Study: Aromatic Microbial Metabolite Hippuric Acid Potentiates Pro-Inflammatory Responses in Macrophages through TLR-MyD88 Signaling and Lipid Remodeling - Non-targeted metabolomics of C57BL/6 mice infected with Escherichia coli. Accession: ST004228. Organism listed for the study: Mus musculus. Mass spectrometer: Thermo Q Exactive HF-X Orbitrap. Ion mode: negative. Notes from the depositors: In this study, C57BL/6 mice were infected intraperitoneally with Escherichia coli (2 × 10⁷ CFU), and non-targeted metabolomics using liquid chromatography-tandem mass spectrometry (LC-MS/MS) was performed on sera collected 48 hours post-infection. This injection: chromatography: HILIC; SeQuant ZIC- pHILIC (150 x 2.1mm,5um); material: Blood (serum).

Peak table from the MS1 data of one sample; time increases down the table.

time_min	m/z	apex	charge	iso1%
2.52	89.0428	9.6e4	-	-
2.54	77.0130	2.9e6	-	-
2.54	129.0193	3.3e5	-	-
2.54	297.2436	3.1e5	-	-
2.54	91.0227	2.0e5	-	-
2.54	101.0617	1.7e5	-	-
2.54	419.2936	1.4e5	-	-
2.54	165.0920	1.3e5	-	-
2.54	114.9348	1.1e5	-	-
2.54	136.0485	1.0e5	-	-
2.54	212.0201	9.3e4	-	-
2.56	92.0217	5.3e5	-	-
2.56	75.0212	2.9e5	-	-
2.56	74.9988	2.4e5	-	-
2.56	66.0097	1.4e5	-	-
2.56	311.2959	1.3e5	-	-
2.56	213.1133	1.1e5	-	-
2.58	283.2644	5.5e6	1	19
2.58	695.4294	2.8e6	1	43
2.58	347.2104	3.1e5	2	44
2.58	435.2503	2.8e5	-	-
2.58	313.0786	1.4e5	-	-
2.58	257.2397	9.5e4	-	-
2.58	313.2387	9.3e4	-	-
2.59	219.1755	5.5e6	-	-
2.59	129.0921	4.0e6	-	-
2.59	73.0295	4.0e6	-	-
2.59	166.0511	5.0e5	-	-
2.59	307.1665	1.5e5	-	-
2.59	241.1447	1.0e5	-	-
2.61	75.0033	1.1e6	-	-
2.61	74.9967	3.4e5	-	-
2.61	75.0189	2.9e5	-	-
2.61	199.0765	2.2e5	-	-
2.61	248.9733	1.5e5	-	-
2.61	251.1483	1.1e5	-	-
2.61	227.1291	1.1e5	-	-
2.61	240.0594	1.1e5	-	-
2.61	120.0454	9.3e4	-	-
2.63	167.0350	1.5e5	-	-
2.63	309.1743	1.2e5	-	-
2.63	149.0243	1.0e5	-	-
2.65	374.2451	4.4e5	-	-
2.65	108.9962	3.3e5	-	-
2.65	115.0036	2.7e5	-	-
2.65	253.2174	1.7e5	-	-
2.65	135.0120	1.4e5	-	-
2.65	160.9141	1.3e5	-	-
2.65	301.2175	1.2e5	-	-
2.65	239.1288	1.0e5	-	-
2.65	149.0819	1.0e5	-	-
2.65	158.9133	1.0e5	-	-
2.67	111.0451	1.4e5	-	-
2.67	133.0659	1.0e5	-	-
2.67	155.0907	9.4e4	-	-
2.69	75.0036	1.3e6	-	-
2.69	94.9815	2.3e5	-	-
2.69	312.1722	2.1e5	-	-
2.69	121.0658	1.8e5	-	-
2.69	325.1559	1.3e5	-	-
2.69	241.1083	1.3e5	-	-
2.69	285.2712	9.6e4	-	-
2.71	116.9285	1.7e6	-	-
2.71	194.9058	9.8e5	-	-
2.71	75.1982	2.6e5	-	-
2.71	225.0078	2.2e5	-	-
2.71	132.9233	1.4e5	-	-
2.71	134.8946	1.2e5	-	-
2.71	97.0294	1.0e5	-	-
2.73	171.1391	4.3e6	-	-
2.73	154.0873	1.1e6	-	-
2.73	241.2174	9.5e5	-	-
2.73	248.0801	6.9e5	2	28
2.73	130.9441	5.9e5	-	-
2.73	115.9206	4.7e5	-	-
2.73	185.1183	2.3e5	-	-
2.73	279.2330	2.2e5	-	-
2.73	199.0977	2.1e5	-	-
2.73	293.1758	2.1e5	-	-
2.73	117.9286	2.0e5	-	-
2.73	242.1763	1.8e5	-	-
2.73	195.9058	1.7e5	-	-
2.73	110.0246	1.5e5	-	-
2.73	96.9848	1.4e5	-	-
2.73	199.1340	1.4e5	-	-
2.73	300.1815	1.3e5	-	-
2.73	305.1184	1.1e5	-	-
2.73	126.9528	1.0e5	-	-
2.75	227.2018	3.1e6	1	17
2.75	163.1128	1.9e6	1	12
2.75	76.9700	8.2e5	-	-
2.75	269.2487	5.9e5	-	-
2.75	168.0302	2.1e5	-	-
2.75	173.1182	1.7e5	-	-
2.75	183.1390	1.7e5	-	-
2.75	193.1081	1.7e5	-	-
2.75	397.1982	1.6e5	-	-
2.75	123.0451	1.6e5	-	-
2.75	152.0717	1.4e5	-	-
2.75	136.0165	1.3e5	-	-
